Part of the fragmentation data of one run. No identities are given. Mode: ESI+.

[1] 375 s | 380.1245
strong (>30%): 165.020 166.023 285.078 286.082
medium (5-30%): 55.019 105.973 107.050 128.141 147.046 183.031 184.035 236.938 273.078 274.082
weak (<5%): 95.086 107.057

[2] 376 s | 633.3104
strong (>30%): 329.129 341.130 633.309
medium (5-30%): 166.169 270.095 305.196 331.141 343.146

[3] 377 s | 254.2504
strong (>30%): 254.250
medium (5-30%): 55.055 56.050 57.071 67.055 69.070 81.071 95.086 224.239 236.239
weak (<5%): 58.029 69.033 79.055 82.066 82.091 83.050 83.086 93.071 97.869 107.086 109.102

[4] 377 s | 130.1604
strong (>30%): 88.113 130.160
medium (5-30%): 57.071 74.024 74.097 87.005
weak (<5%): 77.925 78.000 84.081 86.097 113.965

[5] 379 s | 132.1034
strong (>30%): 86.097 88.005
medium (5-30%): 69.071 89.003 97.011 98.008 115.965
weak (<5%): 79.000 117.961 132.103

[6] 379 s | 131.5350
strong (>30%): 86.097 88.005
medium (5-30%): 97.011 115.965
weak (<5%): 69.071

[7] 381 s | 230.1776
strong (>30%): 57.071 58.066 213.150
medium (5-30%): 99.081 109.066 121.974 141.092
weak (<5%): 62.061 69.071 69.102 111.082

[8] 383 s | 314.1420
strong (>30%): 268.099
medium (5-30%): 184.113 212.109 286.110
weak (<5%): 155.826 231.796 238.021 277.114 277.838 314.143

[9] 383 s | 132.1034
strong (>30%): 86.097 88.005
medium (5-30%): 69.070 89.003 97.011 98.008 115.965
weak (<5%): 79.000 116.973 117.960 118.968

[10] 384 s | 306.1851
strong (>30%): 151.077 306.185
medium (5-30%): 95.086 122.074 123.081 126.105 150.069 162.069 191.109 270.164 288.174
weak (<5%): 97.066 107.050 109.102 135.082 137.098 138.069 164.085 175.077 234.222 240.963 255.142

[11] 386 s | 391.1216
strong (>30%): 391.121
medium (5-30%): 121.030 241.052 359.094
weak (<5%): 79.055 97.065 107.050 213.058 242.060 270.055 355.265

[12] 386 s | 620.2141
strong (>30%): 561.202 620.212
medium (5-30%): 95.086 109.103 249.033 269.884 393.467 410.714 441.783 475.382 481.340 487.162 501.181 502.186

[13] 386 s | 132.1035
strong (>30%): 86.097 88.005
medium (5-30%): 89.003 97.011 98.008 115.965
weak (<5%): 69.071 79.000 116.974 117.961

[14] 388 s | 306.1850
strong (>30%): 151.077 306.185
medium (5-30%): 95.086 122.074 123.081 126.105 150.069 162.069 191.108 270.164 288.175
weak (<5%): 79.055 89.943 107.050 111.082 137.097 164.085 175.077 178.064 190.097 255.140 277.807

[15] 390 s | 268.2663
strong (>30%): 268.266
medium (5-30%): 55.055 56.050 67.055 69.071 81.071 82.066 238.255 250.255
weak (<5%): 57.071 58.029 83.087

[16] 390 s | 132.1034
strong (>30%): 86.097 88.005
medium (5-30%): 69.071 89.003 97.010 98.008 115.965
weak (<5%): 78.999 117.961

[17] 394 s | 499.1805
strong (>30%): 191.036 405.137
medium (5-30%): 95.050 107.050 123.045 179.035 209.046 285.078 311.094
weak (<5%): 79.905 81.071 121.066 121.150 299.093 299.324

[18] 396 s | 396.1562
strong (>30%): 107.050 108.053 195.067 302.113
medium (5-30%): 153.056 154.059 177.056 178.060 183.067 196.070 289.110 290.113 301.110
weak (<5%): 79.055 91.055 121.066 141.056 147.046 149.061 150.065 184.071 207.066

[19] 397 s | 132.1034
strong (>30%): 86.097 88.005
medium (5-30%): 69.071 89.003 97.011 98.008 115.965
weak (<5%): 79.000 116.973 117.961

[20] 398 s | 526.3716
strong (>30%): 142.028
medium (5-30%): 67.055 69.071 79.055 81.071 83.086 93.071 95.086 105.071 107.087 109.102 121.102 133.102 135.118 147.118 149.097 149.134 173.133 189.129 367.340 375.803 385.350

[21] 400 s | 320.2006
strong (>30%): 164.085 165.093 320.201
medium (5-30%): 60.045 121.066 136.090 137.098 176.084 302.189
weak (<5%): 56.050 61.049 95.000 117.108 145.903 149.098 166.096 205.124 279.093 301.295

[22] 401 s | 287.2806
strong (>30%): 287.280
medium (5-30%): 55.055 56.050 57.071 60.045 67.055 69.071 71.086 81.071 83.086 94.929 197.127 257.269 269.269

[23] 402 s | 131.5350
strong (>30%): 86.097 88.005
medium (5-30%): 69.071 97.010 115.965
weak (<5%): 79.000 116.973

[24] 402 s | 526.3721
strong (>30%): 142.028
medium (5-30%): 55.055 67.055 69.071 79.055 81.071 93.071 95.086 107.087 109.102 121.103 135.118 145.103 147.118 149.098 149.134 159.118 161.134 175.150 189.129 367.339 427.360

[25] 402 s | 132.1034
strong (>30%): 86.097 88.005
medium (5-30%): 69.071 89.003 97.011 98.008 115.965
weak (<5%): 79.000 117.961 132.103

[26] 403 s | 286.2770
strong (>30%): 286.277
medium (5-30%): 55.055 56.050 57.071 60.045 69.071 71.086 81.071 86.061 95.086 240.271 256.266 268.266
weak (<5%): 67.055 70.066 83.050 83.086 85.102 97.102 109.102 226.255 250.255

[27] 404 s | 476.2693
strong (>30%): 119.087 133.066
medium (5-30%): 69.034 107.087 129.056 135.082 297.136 415.215
weak (<5%): 57.061 83.050 96.868 105.071 107.050 118.104 279.125 284.815

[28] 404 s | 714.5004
strong (>30%): 282.282
medium (5-30%): 55.055 56.050 67.055 69.071 81.071 119.087 252.271 264.271 300.293
weak (<5%): 57.071 71.086 79.055 82.066 83.086 93.071 95.086 97.102 107.087 109.102

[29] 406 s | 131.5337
strong (>30%): 86.096 88.004 97.010
medium (5-30%): 115.964
weak (<5%): 69.070 78.999 116.972

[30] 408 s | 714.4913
strong (>30%): 282.278
medium (5-30%): 55.054 56.050 57.070 67.054 69.070 81.069 83.085 93.069 95.085 119.085 252.268 264.267 300.289 593.593
weak (<5%): 60.048 82.065 182.028 220.074 247.977 282.301

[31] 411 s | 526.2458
strong (>30%): 197.080
medium (5-30%): 67.054 81.070 93.070 95.085 105.069 107.085 123.116 126.022 149.096 151.075 154.062 169.085 182.056 189.127 237.111
weak (<5%): 69.070 79.054 109.100 119.085 175.112 263.126

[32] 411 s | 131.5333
strong (>30%): 86.096 88.004
medium (5-30%): 69.070 97.009 115.964
weak (<5%): 78.999 116.972

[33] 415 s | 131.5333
strong (>30%): 86.096 88.004 97.009
medium (5-30%): 69.070 78.999 115.964
weak (<5%): 116.972

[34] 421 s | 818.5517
strong (>30%): 285.241 408.247 426.260
medium (5-30%): 57.070 62.060 71.085 81.070 85.101 111.951 224.267 254.246

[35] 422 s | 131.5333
strong (>30%): 86.096 88.004
medium (5-30%): 69.070 97.009 115.964
weak (<5%): 78.999 89.115 116.971

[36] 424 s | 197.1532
strong (>30%): 57.070 141.091 197.153
medium (5-30%): 83.049 95.085 123.080 127.076 155.882

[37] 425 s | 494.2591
strong (>30%): 86.096 89.023 184.073 297.206 413.217
medium (5-30%): 55.054 57.070 68.997 69.070 71.012 71.085 81.070 93.069 95.085 121.101 124.999 133.101 135.028 165.090 237.184 395.347 484.429

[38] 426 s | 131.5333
strong (>30%): 86.096 88.004 97.009
medium (5-30%): 69.070 115.964
weak (<5%): 72.081 78.999 87.004 100.013 116.971

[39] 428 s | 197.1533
strong (>30%): 57.070 141.090 197.153
medium (5-30%): 83.049 95.085
weak (<5%): 55.054 67.054 67.892 68.979 81.069 109.101 127.075

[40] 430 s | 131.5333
strong (>30%): 86.096 88.004 97.009
medium (5-30%): 69.070 115.964
weak (<5%): 78.999 87.004 89.115 116.971

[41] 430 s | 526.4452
strong (>30%): 149.096
medium (5-30%): 81.070 197.080 427.356
weak (<5%): 95.085 99.084 109.101 121.100 123.116 139.179 287.354 409.345 505.366

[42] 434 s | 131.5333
strong (>30%): 86.096 88.004 97.009
medium (5-30%): 69.070 78.998 115.964
weak (<5%): 87.004 100.013 116.971

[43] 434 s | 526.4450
strong (>30%): 149.096
medium (5-30%): 81.070 189.127 197.080 427.356
weak (<5%): 69.070 79.875 93.070 95.085 107.085 109.101 121.101 154.061 165.090 186.093 250.116 312.192

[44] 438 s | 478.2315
strong (>30%): 337.273 435.190 478.231
medium (5-30%): 55.054 57.033 67.054 69.070 79.054 81.069 83.085 93.070 95.085 109.101
weak (<5%): 74.873 91.054 97.064 161.970 205.806 205.826 212.197 417.180

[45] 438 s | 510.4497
strong (>30%): 149.096 189.127 411.361
medium (5-30%): 81.070 95.085 109.101 151.075 175.111 191.106 203.142 429.330
weak (<5%): 51.926 55.054 63.992 88.956 93.069 119.085 121.100 129.838 237.767 378.331

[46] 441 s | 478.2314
strong (>30%): 104.107 435.190 478.232
medium (5-30%): 56.997 67.054 81.069 83.085 86.096 91.054 95.085 110.015 121.101 125.000 130.826 149.096 161.971 165.090 184.073 274.048 291.035 337.271 417.175

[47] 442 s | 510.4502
strong (>30%): 149.096 189.127 411.360
medium (5-30%): 69.070 81.070 175.111 203.143 429.371
weak (<5%): 64.015 83.086 93.070 95.085 98.872 109.101 119.086 125.132 128.983 137.132 151.075 165.090 329.283 468.983

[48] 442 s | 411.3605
strong (>30%): 149.096 189.127
medium (5-30%): 69.070 81.069 84.081 93.070 121.101 174.103 175.111 203.143 411.361
weak (<5%): 55.054 57.070 83.085 95.085 105.069 109.101 119.085 160.088 163.111 187.110 188.119

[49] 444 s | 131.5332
strong (>30%): 86.096 88.004 97.009
medium (5-30%): 69.070 78.999 115.964
weak (<5%): 116.971

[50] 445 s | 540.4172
strong (>30%): 366.314 523.388
medium (5-30%): 57.070 69.070 81.070 130.065 144.081 156.080 165.090 167.073 168.080 170.096 182.096 184.111 185.071 352.299 354.315 355.310 364.298 381.325 392.292 540.417

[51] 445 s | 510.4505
strong (>30%): 149.096 189.127 411.360
medium (5-30%): 69.070 81.070 92.105 93.070 97.984 113.029 165.090 175.111 193.850 413.093

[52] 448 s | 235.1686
strong (>30%): 57.070 86.096 235.166
medium (5-30%): 179.106
weak (<5%): 58.065 123.044 132.903 177.071

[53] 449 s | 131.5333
strong (>30%): 86.096 88.004 97.009
medium (5-30%): 69.070 78.999 115.964
weak (<5%): 87.004 116.971

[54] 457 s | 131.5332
strong (>30%): 86.096 88.004 97.009
medium (5-30%): 69.070 115.964
weak (<5%): 78.999 87.004 89.115 116.971

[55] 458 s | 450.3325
strong (>30%): 136.052 137.059 138.067 177.090 414.311 432.322 450.333
medium (5-30%): 67.054 81.070 93.069 95.085 107.085 108.056 109.064 121.064 149.095 150.067 151.074 163.075 191.107 374.280 402.310

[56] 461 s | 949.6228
strong (>30%): 86.096 104.107 184.073 496.338
medium (5-30%): 60.081 71.073 124.999
weak (<5%): 53.984 57.070 58.086 85.885 166.026 254.203 313.270 329.093 478.328 634.683 827.635 832.450

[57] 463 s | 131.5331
strong (>30%): 86.096 88.004
medium (5-30%): 69.069 97.009 115.964
weak (<5%): 78.999 87.004 116.971

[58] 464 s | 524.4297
strong (>30%): 86.096 165.090 184.073 185.076
medium (5-30%): 60.081 69.070 81.070 87.099 95.085 104.107 125.000 137.123 149.095 163.075 186.077 205.122 425.338 443.351
weak (<5%): 177.091

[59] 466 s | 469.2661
strong (>30%): 469.266
medium (5-30%): 52.942 57.070 58.065 95.086 105.070 323.355 327.287 328.292

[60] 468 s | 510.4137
strong (>30%): 149.096
medium (5-30%): 151.075 191.106 411.361 429.330
weak (<5%): 69.070 81.069 93.069 95.085 109.101 123.117 177.090 184.072 189.126 205.122

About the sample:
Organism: Mus musculus
MS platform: Q Exactive
Study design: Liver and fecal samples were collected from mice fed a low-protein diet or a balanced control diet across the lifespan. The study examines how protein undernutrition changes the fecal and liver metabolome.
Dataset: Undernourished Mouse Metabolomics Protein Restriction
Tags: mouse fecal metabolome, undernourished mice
